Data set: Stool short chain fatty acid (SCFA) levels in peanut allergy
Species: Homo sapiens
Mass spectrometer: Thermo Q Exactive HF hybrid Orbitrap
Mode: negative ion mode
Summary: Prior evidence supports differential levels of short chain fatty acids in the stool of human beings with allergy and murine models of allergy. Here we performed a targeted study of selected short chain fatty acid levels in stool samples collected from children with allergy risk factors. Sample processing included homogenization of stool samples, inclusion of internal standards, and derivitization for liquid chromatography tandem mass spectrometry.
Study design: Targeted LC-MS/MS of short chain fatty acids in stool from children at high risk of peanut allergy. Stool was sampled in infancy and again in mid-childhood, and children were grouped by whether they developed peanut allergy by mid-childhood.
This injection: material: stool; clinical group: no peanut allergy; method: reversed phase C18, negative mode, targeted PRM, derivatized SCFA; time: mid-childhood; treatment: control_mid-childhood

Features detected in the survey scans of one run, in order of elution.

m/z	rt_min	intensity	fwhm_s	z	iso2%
213.8872	4.82	7.6e3	7	-	-
168.9474	4.82	7.1e3	2	-	-
332.9324	4.82	5.4e3	5	-	-
190.0139	4.82	1.3e4	5	-	-
287.9160	4.82	8.4e3	24	-	-
236.9121	4.82	7.7e3	8	-	-
172.8295	4.82	7.4e3	12	-	-
321.9118	4.82	5.4e3	2	-	-
180.8122	4.83	7.7e3	5	-	-
236.7588	4.83	7.0e3	4	-	-
288.9007	4.83	6.7e3	3	-	-
166.9605	4.83	6.7e3	3	-	-
202.9605	4.83	6.3e3	3	-	-
238.8707	4.83	6.1e3	5	-	-
180.9297	4.83	1.2e4	6	-	-
365.8893	4.83	9.0e3	26	-	-
176.9000	4.83	6.4e3	4	-	-
202.9179	4.83	6.0e3	2	-	-
418.8463	4.83	6.0e3	4	-	-
216.0129	4.84	1.1e4	2	-	-
168.9479	4.84	7.3e3	6	-	-
193.9261	4.84	7.1e3	1	-	-
335.8966	4.84	5.8e3	3	-	-
168.9231	4.84	5.6e3	2	-	-
224.0674	4.84	1.4e4	4	-	-
160.9132	4.84	9.4e3	8	-	-
376.1266	4.84	7.5e3	2	-	-
172.8672	4.84	6.9e3	12	-	-
284.8863	4.84	6.5e3	13	-	-
207.0118	4.84	5.4e3	1	-	-
187.0605	4.85	7.1e3	3	-	-
217.1079	4.85	5.6e3	3	-	-
255.9509	4.85	5.2e3	10	-	-
174.9143	4.85	1.6e4	5	-	-
191.9310	4.85	8.9e3	6	-	-
288.9534	4.85	8.1e3	21	-	-
222.9108	4.85	6.4e3	6	-	-
309.0843	4.86	1.5e4	4	-	-
235.8618	4.86	1.5e4	5	-	-
226.9001	4.86	9.2e3	6	-	-
438.8741	4.86	7.2e3	6	-	-
393.8496	4.86	6.4e3	4	-	-
194.9267	4.86	5.8e3	3	-	-
161.0447	4.86	5.4e3	2	-	-
224.9127	4.86	1.3e4	76	-	-
400.9096	4.86	1.0e4	15	-	-
286.9123	4.86	8.6e3	27	-	-
355.8555	4.86	7.3e3	5	-	-
272.8804	4.86	7.2e3	1	-	-
192.8898	4.87	7.7e3	3	-	-
388.8744	4.87	5.3e3	2	-	-
200.9190	4.87	7.3e3	34	-	-
171.8312	4.88	1.2e4	5	-	-
199.0019	4.88	8.7e3	5	-	-
220.9236	4.88	6.5e3	3	-	-
179.9805	4.88	6.4e3	5	-	-
267.9238	4.88	5.3e3	6	-	-
198.8849	4.88	8.0e3	3	-	-
373.9054	4.88	5.7e3	3	-	-
193.9317	4.89	7.8e3	16	-	-
282.8800	4.89	6.4e3	5	-	-
193.9262	4.89	6.0e3	6	-	-
174.9961	4.89	1.6e4	3	-	-
235.9899	4.89	1.5e4	3	-	-
171.8311	4.89	9.2e3	4	-	-
207.9841	4.89	7.8e3	3	-	-
179.0342	4.89	6.1e3	4	-	-
180.9303	4.89	1.1e4	1	-	-
341.9058	4.89	7.9e3	10	-	-
227.0534	4.89	7.2e3	4	-	-
179.8411	4.89	7.1e3	4	-	-
379.9221	4.89	6.4e3	6	-	-
354.8962	4.89	5.8e3	5	-	-
159.8592	4.89	5.4e3	8	-	-
417.9254	4.90	1.0e4	39	-	-
211.8304	4.90	6.5e3	8	-	-
276.9223	4.90	6.0e3	2	-	-
183.0655	4.90	5.9e3	3	-	-
388.8742	4.91	6.4e3	5	-	-
216.8889	4.91	5.7e3	2	-	-
296.0889	4.91	9.8e3	4	-	-
345.9019	4.91	6.4e3	7	-	-
238.8706	4.91	5.0e3	2	-	-
187.9108	4.92	6.3e3	2	-	-
200.1287	4.92	6.1e3	12	-	-
264.9094	4.92	5.7e3	7	-	-
371.8502	4.92	5.0e3	3	-	-
175.0604	4.92	5.1e3	2	-	-
277.9065	4.93	6.5e3	10	-	-
311.8520	4.93	5.7e3	4	-	-
231.8711	4.93	7.2e3	24	-	-
192.8898	4.93	7.2e3	6	-	-
217.1078	4.93	6.8e3	3	-	-
231.8536	4.93	6.7e3	16	-	-
181.9312	4.93	6.2e3	5	-	-
203.0920	4.93	5.7e3	3	-	-
332.9323	4.93	5.7e3	4	-	-
171.8309	4.94	9.4e3	4	-	-
250.9156	4.94	8.5e3	28	-	-
180.8123	4.94	6.4e3	3	-	-
